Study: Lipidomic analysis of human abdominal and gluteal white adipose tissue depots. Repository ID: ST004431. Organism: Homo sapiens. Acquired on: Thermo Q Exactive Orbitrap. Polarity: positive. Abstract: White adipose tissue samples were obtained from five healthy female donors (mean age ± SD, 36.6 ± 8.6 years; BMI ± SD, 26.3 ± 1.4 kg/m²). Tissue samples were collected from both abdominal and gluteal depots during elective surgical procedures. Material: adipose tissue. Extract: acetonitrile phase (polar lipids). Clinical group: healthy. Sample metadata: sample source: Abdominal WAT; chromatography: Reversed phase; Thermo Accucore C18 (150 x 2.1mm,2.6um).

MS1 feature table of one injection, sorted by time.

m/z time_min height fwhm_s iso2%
659.2882 12.22 1.7e5 201 -
682.3657 12.22 1.4e5 110 -
696.6522 12.22 1.4e5 16 -
696.5802 12.22 1.3e5 27 -
701.5336 12.22 1.1e5 22 -
257.1000 12.22 9.8e4 70 -
751.4168 12.22 9.5e4 11 -
460.3641 12.22 7.8e4 46 -
573.4929 12.22 7.7e4 25 -
682.4883 12.22 7.6e4 27 -
934.6910 12.27 2.5e5 11 -
530.4072 12.27 1.0e5 524 -
358.3688 12.27 9.7e4 369 -
311.2576 12.27 9.3e4 33 -
371.3276 12.27 8.7e4 92 -
676.5276 12.31 2.0e5 19 -
454.2938 12.31 1.2e5 1259 -
657.4881 12.36 1.6e5 11 -
864.6510 12.36 1.2e5 24 -
615.4581 12.36 1.1e5 221 -
700.5755 12.36 1.1e5 43 -
392.2662 12.41 1.5e5 221 -
689.5346 12.41 1.5e5 54 -
490.8701 12.41 7.6e4 16 -
631.4706 12.45 3.0e5 14 -
732.5905 12.45 2.3e5 22 -
684.5793 12.45 1.1e5 49 -
408.2311 12.45 9.7e4 324 -
605.4768 12.50 5.7e5 25 -
600.5212 12.50 5.6e5 30 -
631.4927 12.50 3.4e5 19 -
626.5372 12.50 2.9e5 16 -
358.2018 12.50 2.5e5 534 -
621.4514 12.50 1.9e5 27 -
574.5418 12.50 1.6e5 11 -
857.5013 12.50 1.5e5 11 -
464.3750 12.50 1.2e5 205 -
337.2742 12.50 1.0e5 14 -
654.5701 12.50 1.0e5 24 -
629.5562 12.50 8.8e4 41 -
263.2373 12.50 8.2e4 43 -
289.2743 12.50 6.9e4 70 -
807.6361 12.54 5.5e5 19 -
774.6302 12.54 5.1e5 22 -
840.5112 12.54 4.5e5 14 -
934.8096 12.54 2.4e5 11 -
908.4988 12.54 2.3e5 11 -
430.2444 12.54 1.8e5 918 -
830.4815 12.54 1.5e5 11 -
414.1841 12.54 8.7e4 502 -
738.5429 12.59 1.5e5 16 -
256.9625 12.59 7.4e4 27 -
426.8422 12.59 6.4e4 14 -
913.7472 12.63 3.6e5 11 -
901.6379 12.63 1.9e5 19 -
577.4809 12.63 1.2e5 11 -
761.6198 12.63 9.6e4 11 -
841.6482 12.63 8.8e4 11 -
968.7112 12.68 6.0e5 16 23
826.5730 12.68 4.6e5 16 -
772.5871 12.68 3.9e5 14 -
868.5570 12.68 2.1e5 21 -
811.0995 12.68 2.0e5 16 -
1014.5616 12.68 1.5e5 14 -
734.6058 12.68 1.2e5 46 -
661.5750 12.68 9.9e4 11 -
870.5607 12.68 9.9e4 14 -
659.4834 12.68 9.4e4 49 -
424.8983 12.68 8.3e4 430 -
261.0931 12.68 8.3e4 347 -
788.5577 12.72 3.9e5 22 -
779.5796 12.72 3.2e5 16 -
788.6776 12.72 3.0e5 16 -
946.5748 12.72 3.0e5 16 -
895.5776 12.72 2.6e5 16 -
964.6790 12.72 2.2e5 11 -
551.5522 12.72 1.6e5 11 -
690.5394 12.72 1.0e5 41 -
400.1825 12.72 8.0e4 229 -
637.9703 12.72 7.0e4 35 -
448.2928 12.72 6.6e4 38 -
852.5701 12.81 1.3e5 16 -
475.3109 12.81 5.8e4 19 -
776.5574 12.86 6.2e5 13 -
922.2917 12.86 5.1e5 13 74
798.5394 12.86 2.7e5 16 -
866.5256 12.86 1.0e5 11 -
593.9454 12.86 7.7e4 65 -
738.6218 12.86 6.8e4 11 -
807.5662 12.90 2.0e5 13 -
588.5337 12.90 1.7e5 11 -
363.2938 12.90 7.6e4 98 -
362.2906 12.90 6.2e4 16 -
849.6078 12.95 2.9e5 13 -
858.5217 12.95 2.9e5 13 -
945.7127 12.95 1.7e5 21 -
631.5762 12.95 1.5e5 11 -
609.5941 12.95 1.4e5 11 -
798.5977 12.95 1.0e5 29 -
816.5710 12.95 9.3e4 456 -
